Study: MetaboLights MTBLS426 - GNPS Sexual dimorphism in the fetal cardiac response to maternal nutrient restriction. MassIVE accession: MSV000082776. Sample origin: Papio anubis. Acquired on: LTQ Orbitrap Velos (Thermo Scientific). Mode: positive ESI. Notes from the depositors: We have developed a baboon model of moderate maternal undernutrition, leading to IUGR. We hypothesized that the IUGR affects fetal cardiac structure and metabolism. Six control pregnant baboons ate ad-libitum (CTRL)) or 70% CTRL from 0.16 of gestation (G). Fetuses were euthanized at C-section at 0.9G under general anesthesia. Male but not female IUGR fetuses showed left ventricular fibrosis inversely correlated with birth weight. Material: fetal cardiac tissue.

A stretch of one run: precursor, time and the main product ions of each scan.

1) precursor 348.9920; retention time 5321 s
[
(109.095,33)
(113.073,37)
(133.143,51)
(148.967,58)
(150.923,58)
(169.066,56)
(179.144,58)
(183.140,45)
(193.087,36)
(195.215,114)
(205.182,222)
(207.140,39)
(233.261,63)
(237.267,37)
(253.164,74)
(259.011,44)
(288.333,94)
(289.130,219)
(291.145,94)
(292.184,90)
(305.284,83)
(306.176,79)
(307.344,195)
(313.388,97)
(314.180,68)
(317.057,38)
(331.290,999)
(340.356,33)
]

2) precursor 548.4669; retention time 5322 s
[
(173.114,70)
(270.262,92)
(293.105,59)
(306.268,80)
(355.160,58)
(361.334,68)
(363.187,77)
(385.404,68)
(390.466,70)
(409.259,64)
(418.273,64)
(461.465,113)
(463.138,154)
(472.947,76)
(474.660,160)
(475.534,639)
(484.542,74)
(486.672,59)
(487.327,77)
(488.334,437)
(489.288,342)
(490.403,280)
(503.479,133)
(506.232,71)
(512.498,189)
(530.425,999)
(531.422,788)
(540.299,282)
]

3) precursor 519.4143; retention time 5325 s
[
(162.099,58)
(240.182,60)
(277.283,59)
(279.206,67)
(309.300,63)
(317.227,63)
(320.271,72)
(323.297,93)
(352.275,67)
(365.259,60)
(392.708,88)
(405.339,106)
(425.983,128)
(434.376,70)
(435.344,175)
(437.398,70)
(451.268,72)
(459.532,225)
(460.290,129)
(461.475,258)
(476.450,68)
(477.448,190)
(483.570,179)
(497.303,87)
(501.596,999)
(502.467,329)
(510.511,135)
(511.229,256)
]

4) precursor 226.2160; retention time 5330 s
[
(57.967,49)
(81.068,67)
(85.989,456)
(100.140,347)
(123.096,42)
(127.158,39)
(127.975,77)
(138.015,90)
(140.891,356)
(142.104,37)
(151.938,214)
(153.082,96)
(155.154,39)
(157.827,57)
(166.048,999)
(167.124,263)
(168.166,36)
(169.072,80)
(180.148,313)
(181.084,124)
(182.224,107)
(182.962,61)
(184.110,110)
(185.022,204)
(193.240,39)
(194.146,185)
(208.119,941)
(209.124,525)
]

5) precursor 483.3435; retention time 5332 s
[
(227.206,183)
(263.161,79)
(279.158,109)
(291.286,72)
(293.307,88)
(295.180,100)
(301.219,75)
(329.264,416)
(335.213,126)
(343.289,420)
(365.826,155)
(381.336,96)
(395.318,74)
(398.154,161)
(401.318,86)
(402.262,94)
(405.370,105)
(410.449,86)
(423.216,594)
(425.141,416)
(439.249,72)
(441.454,100)
(451.277,138)
(461.523,91)
(465.438,999)
(466.386,747)
(467.526,176)
(474.840,308)
]

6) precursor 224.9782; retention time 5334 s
[
(138.000,39)
(162.000,19)
(164.922,12)
(166.957,247)
(166.979,8)
(179.027,53)
(183.112,15)
(184.968,13)
(196.966,12)
(224.979,999)
]

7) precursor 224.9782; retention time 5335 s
[
(81.009,52)
(97.129,35)
(115.151,130)
(127.008,105)
(136.109,38)
(147.030,39)
(149.028,160)
(165.027,414)
(167.162,125)
(179.063,999)
(183.052,205)
(184.065,144)
(189.204,150)
(193.084,46)
(207.177,751)
(208.217,38)
]

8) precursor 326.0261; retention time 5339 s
[
(141.029,50)
(161.054,64)
(181.052,113)
(183.004,105)
(199.111,73)
(213.110,115)
(220.175,84)
(234.125,145)
(238.266,146)
(244.204,118)
(246.286,79)
(247.252,132)
(251.148,49)
(266.096,949)
(267.111,490)
(268.128,128)
(269.320,57)
(281.240,128)
(282.275,78)
(283.108,102)
(283.988,157)
(284.920,49)
(289.323,53)
(291.253,82)
(298.238,73)
(307.288,341)
(308.336,999)
(309.276,259)
]

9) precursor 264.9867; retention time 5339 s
[
(207.003,42)
(221.992,87)
(222.977,999)
(223.978,763)
(224.979,263)
(264.987,740)
]

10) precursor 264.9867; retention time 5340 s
[
(99.047,165)
(107.014,184)
(109.057,230)
(111.085,148)
(121.140,119)
(132.118,999)
(133.140,566)
(136.126,297)
(137.120,407)
(149.079,342)
(151.120,247)
(153.152,100)
(155.072,141)
(163.191,384)
(165.112,222)
(177.175,110)
(178.039,288)
(179.091,107)
(181.124,500)
(191.153,132)
(205.132,617)
(207.111,177)
(221.219,263)
(223.106,506)
(229.157,187)
(236.277,196)
(237.031,117)
(248.188,308)
]

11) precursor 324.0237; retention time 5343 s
[
(129.108,65)
(150.131,52)
(155.088,56)
(157.088,72)
(169.120,60)
(170.072,114)
(177.080,138)
(179.126,109)
(181.030,139)
(194.171,78)
(206.131,66)
(210.185,127)
(212.211,108)
(220.152,67)
(227.271,60)
(249.164,78)
(250.216,135)
(264.180,473)
(265.034,241)
(266.026,98)
(267.174,93)
(268.296,91)
(289.140,49)
(292.299,59)
(293.771,55)
(305.373,588)
(306.298,999)
(307.382,151)
]

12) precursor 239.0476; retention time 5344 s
[
(111.151,52)
(127.102,46)
(133.090,168)
(151.103,100)
(161.147,40)
(176.215,32)
(177.058,113)
(178.986,999)
(181.124,54)
(182.180,47)
(193.220,87)
(195.251,45)
(196.231,81)
(197.079,258)
(203.197,221)
(220.181,50)
(221.145,409)
(222.197,65)
]

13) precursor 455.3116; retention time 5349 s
[
(125.059,72)
(183.189,74)
(213.104,82)
(251.214,130)
(269.159,82)
(292.141,155)
(295.202,118)
(315.229,77)
(323.248,78)
(325.202,99)
(329.127,221)
(337.338,105)
(343.419,101)
(371.043,164)
(373.265,192)
(381.236,137)
(395.120,447)
(396.165,125)
(397.303,442)
(398.118,84)
(409.477,81)
(411.024,146)
(413.133,80)
(420.293,80)
(427.446,124)
(437.391,999)
(438.387,584)
(447.469,146)
]

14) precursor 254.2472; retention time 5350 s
[
(126.132,39)
(128.123,32)
(137.137,59)
(150.153,63)
(152.845,80)
(167.122,84)
(170.212,32)
(172.942,119)
(175.191,78)
(176.118,84)
(180.012,43)
(187.041,162)
(194.101,260)
(195.179,119)
(196.114,75)
(197.088,86)
(198.026,39)
(201.159,84)
(208.262,214)
(209.138,61)
(212.149,257)
(213.112,41)
(222.153,206)
(226.065,90)
(227.144,32)
(236.251,999)
(237.188,329)
]

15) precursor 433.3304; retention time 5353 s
[
(85.000,437)
(99.073,219)
(127.048,815)
(141.059,999)
(148.971,264)
(268.988,188)
(275.035,986)
(288.344,123)
(289.151,907)
(293.232,373)
(307.273,407)
(321.026,405)
(322.985,282)
(348.216,80)
(349.098,124)
(352.218,62)
(367.350,63)
(371.197,63)
(373.171,165)
(374.093,66)
(375.167,400)
(376.304,64)
(388.427,69)
(392.048,72)
(397.287,80)
(415.335,894)
(416.341,541)
(424.719,151)
]

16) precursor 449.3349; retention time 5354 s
[
(99.026,274)
(100.852,285)
(130.083,288)
(137.135,291)
(138.000,684)
(149.023,512)
(149.056,287)
(163.004,273)
(179.026,999)
(207.909,264)
(207.963,332)
(259.712,264)
(263.072,280)
(302.266,259)
(373.207,323)
(391.238,421)
]

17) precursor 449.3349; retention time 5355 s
[
(85.073,205)
(86.087,87)
(99.053,83)
(141.105,502)
(142.092,332)
(143.128,78)
(150.012,57)
(179.048,120)
(193.067,77)
(289.161,233)
(290.154,514)
(291.132,574)
(307.031,85)
(308.199,189)
(309.246,167)
(323.138,101)
(335.245,58)
(364.092,71)
(389.250,406)
(391.312,298)
(392.407,112)
(393.295,72)
(403.380,129)
(405.252,110)
(413.419,110)
(431.441,999)
(432.341,103)
(433.220,76)
]

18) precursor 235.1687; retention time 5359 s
[
(118.079,999)
(135.025,62)
(146.946,40)
(151.012,65)
(162.112,49)
(172.922,37)
(175.091,58)
(179.050,120)
(180.226,69)
(191.169,100)
(193.043,231)
(207.164,155)
(217.153,553)
(218.186,97)
(225.235,56)
]

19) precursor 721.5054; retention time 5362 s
[
(183.982,140)
(347.016,154)
(419.388,230)
(437.393,124)
(477.343,115)
(479.452,266)
(482.471,120)
(507.295,264)
(533.531,218)
(535.320,133)
(604.699,148)
(623.682,320)
(636.324,303)
(637.335,137)
(639.650,263)
(646.638,228)
(661.509,757)
(662.670,157)
(663.642,142)
(665.203,126)
(686.200,117)
(689.859,115)
(691.679,189)
(702.676,367)
(703.638,999)
(704.753,487)
(705.741,158)
(712.813,150)
]

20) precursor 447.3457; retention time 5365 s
[
(85.021,247)
(99.056,198)
(141.064,832)
(148.977,72)
(289.141,999)
(307.218,344)
(429.492,41)
]

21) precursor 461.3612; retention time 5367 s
[
(95.086,67)
(104.910,66)
(138.000,64)
(149.023,999)
(161.998,82)
(171.190,56)
(179.026,222)
(207.900,60)
(207.926,70)
(223.146,58)
(289.976,52)
(327.694,68)
(416.322,57)
(445.287,61)
]

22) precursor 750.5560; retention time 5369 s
[
(196.159,237)
(361.295,103)
(387.394,192)
(390.344,514)
(452.936,218)
(458.500,116)
(477.370,147)
(479.498,133)
(490.950,122)
(507.601,180)
(523.737,114)
(535.457,109)
(537.505,143)
(559.807,128)
(603.718,108)
(610.828,103)
(626.826,289)
(662.612,128)
(663.411,121)
(665.582,449)
(690.439,548)
(692.536,168)
(693.276,112)
(696.726,159)
(707.689,120)
(731.866,257)
(732.887,999)
(733.799,838)
]

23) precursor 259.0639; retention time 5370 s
[
(123.024,150)
(127.024,49)
(131.138,85)
(149.158,191)
(156.128,90)
(157.038,127)
(159.052,158)
(167.037,86)
(175.015,92)
(182.172,52)
(185.081,172)
(203.134,35)
(204.032,151)
(204.966,47)
(213.037,103)
(215.030,102)
(216.067,261)
(217.101,314)
(218.052,92)
(225.277,41)
(231.068,275)
(241.233,999)
(242.066,89)
]

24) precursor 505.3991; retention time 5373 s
[
(111.091,52)
(249.160,61)
(271.184,87)
(284.228,72)
(293.237,61)
(333.163,54)
(343.293,44)
(345.075,53)
(381.379,47)
(387.469,45)
(417.200,77)
(418.479,63)
(419.226,54)
(421.196,195)
(423.027,80)
(431.476,57)
(433.377,40)
(445.458,500)
(446.418,104)
(447.274,316)
(459.493,70)
(461.422,110)
(462.187,54)
(469.504,74)
(483.123,65)
(487.471,999)
(488.452,561)
(496.936,246)
]

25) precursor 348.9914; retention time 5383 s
[
(123.069,87)
(137.172,80)
(193.003,51)
(195.165,510)
(197.163,40)
(203.041,60)
(207.151,110)
(209.122,101)
(235.228,78)
(235.932,43)
(239.172,40)
(241.160,42)
(247.283,138)
(252.177,78)
(253.102,53)
(265.240,79)
(275.306,58)
(289.261,150)
(290.171,121)
(291.083,261)
(305.725,40)
(307.070,151)
(308.085,77)
(313.343,268)
(330.387,150)
(331.341,999)
(332.328,119)
(340.363,273)
]

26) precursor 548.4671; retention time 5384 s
[
(177.199,56)
(305.208,200)
(306.216,199)
(311.382,84)
(348.332,113)
(362.338,58)
(364.432,73)
(377.441,63)
(418.400,180)
(420.434,112)
(422.364,134)
(459.517,67)
(473.806,66)
(474.539,173)
(475.540,999)
(488.400,203)
(489.489,301)
(490.478,329)
(491.388,98)
(495.288,67)
(502.415,60)
(503.438,61)
(506.489,132)
(521.275,62)
(530.622,814)
(531.524,871)
(540.049,628)
(540.699,121)
]

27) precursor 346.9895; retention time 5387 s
[
(125.149,33)
(132.970,107)
(149.172,44)
(151.149,82)
(155.188,153)
(177.186,114)
(189.180,42)
(191.183,34)
(197.171,60)
(235.269,72)
(247.260,67)
(250.247,48)
(257.188,67)
(262.132,165)
(263.244,49)
(275.280,61)
(283.178,72)
(287.145,120)
(289.222,150)
(301.142,132)
(305.342,54)
(306.860,67)
(314.350,100)
(318.279,73)
(319.315,49)
(323.802,47)
(329.267,999)
(330.149,171)
]

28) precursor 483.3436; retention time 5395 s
[
(227.196,258)
(237.111,119)
(269.157,112)
(275.150,116)
(295.350,146)
(301.354,136)
(329.264,413)
(341.387,126)
(343.335,374)
(377.430,130)
(395.308,115)
(398.391,223)
(401.433,150)
(405.464,189)
(409.376,166)
(422.714,196)
(423.452,636)
(424.311,193)
(425.309,375)
(437.230,147)
(439.506,201)
(440.681,248)
(447.382,140)
(465.503,999)
(466.443,773)
(467.372,314)
(474.303,124)
(475.062,477)
]

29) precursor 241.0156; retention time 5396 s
[
(86.064,32)
(137.125,46)
(139.124,60)
(152.930,46)
(154.190,58)
(168.130,40)
(177.138,38)
(181.022,999)
(181.977,910)
(182.984,46)
(199.195,177)
(211.992,68)
(223.221,536)
]

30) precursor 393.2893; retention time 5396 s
[
(111.117,50)
(138.000,120)
(148.893,41)
(149.023,152)
(150.027,142)
(151.028,69)
(151.129,44)
(162.000,58)
(179.027,249)
(232.240,45)
(328.353,45)
(335.165,170)
(393.294,999)
]

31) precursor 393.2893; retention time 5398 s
[
(71.063,61)
(113.096,63)
(114.139,127)
(137.153,51)
(148.983,245)
(149.915,119)
(150.956,210)
(155.055,82)
(178.958,101)
(205.173,49)
(211.047,48)
(239.131,57)
(261.220,111)
(280.219,286)
(281.219,274)
(291.306,83)
(305.221,99)
(309.056,56)
(311.091,58)
(319.362,61)
(331.397,66)
(333.258,345)
(335.176,267)
(347.202,93)
(352.129,83)
(375.358,999)
(376.397,118)
(384.277,166)
]

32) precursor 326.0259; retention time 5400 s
[
(223.978,61)
(224.979,360)
(266.005,430)
(266.989,999)
]

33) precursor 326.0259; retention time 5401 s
[
(98.996,46)
(121.101,72)
(127.096,32)
(140.080,31)
(151.106,34)
(179.228,62)
(192.160,31)
(215.106,66)
(222.221,73)
(226.162,64)
(233.935,62)
(239.857,157)
(248.122,60)
(258.086,61)
(264.254,37)
(266.076,999)
(267.165,414)
(268.058,204)
(270.282,49)
(279.295,38)
(283.300,66)
(284.249,40)
(290.150,65)
(291.286,113)
(308.277,524)
(309.241,239)
]

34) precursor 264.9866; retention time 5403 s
[
(207.003,42)
(221.992,76)
(222.977,999)
(223.978,750)
(224.979,271)
(264.987,773)
]

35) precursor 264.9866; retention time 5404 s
[
(81.088,65)
(105.005,33)
(123.133,65)
(132.176,192)
(133.079,408)
(134.082,103)
(147.182,34)
(149.146,91)
(163.053,71)
(177.200,91)
(181.109,138)
(191.175,67)
(205.203,72)
(207.103,76)
(208.038,39)
(209.137,103)
(224.129,31)
(229.204,87)
(237.234,43)
(246.292,65)
(247.251,999)
(248.191,110)
(255.293,67)
]

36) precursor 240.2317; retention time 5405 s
[
(86.122,207)
(100.099,208)
(101.019,58)
(122.087,50)
(123.121,73)
(133.999,199)
(138.938,31)
(141.123,32)
(142.178,37)
(150.133,44)
(152.105,69)
(154.202,88)
(164.079,35)
(165.094,64)
(169.196,72)
(180.031,437)
(181.064,999)
(182.018,541)
(183.061,81)
(194.195,206)
(197.094,46)
(200.172,64)
(222.268,531)
(223.284,154)
]

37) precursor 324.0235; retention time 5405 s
[
(222.976,190)
(264.003,473)
(264.987,999)
]

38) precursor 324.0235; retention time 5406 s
[
(97.125,80)
(99.112,93)
(109.078,98)
(127.090,131)
(178.100,73)
(179.038,298)
(180.038,308)
(208.086,98)
(210.265,143)
(211.917,176)
(221.168,72)
(223.172,100)
(235.218,93)
(236.213,129)
(239.162,216)
(250.986,74)
(261.245,140)
(263.194,232)
(264.100,561)
(265.042,173)
(266.159,128)
(267.254,87)
(278.265,68)
(282.141,65)
(289.276,136)
(305.281,789)
(306.358,999)
(307.301,553)
]
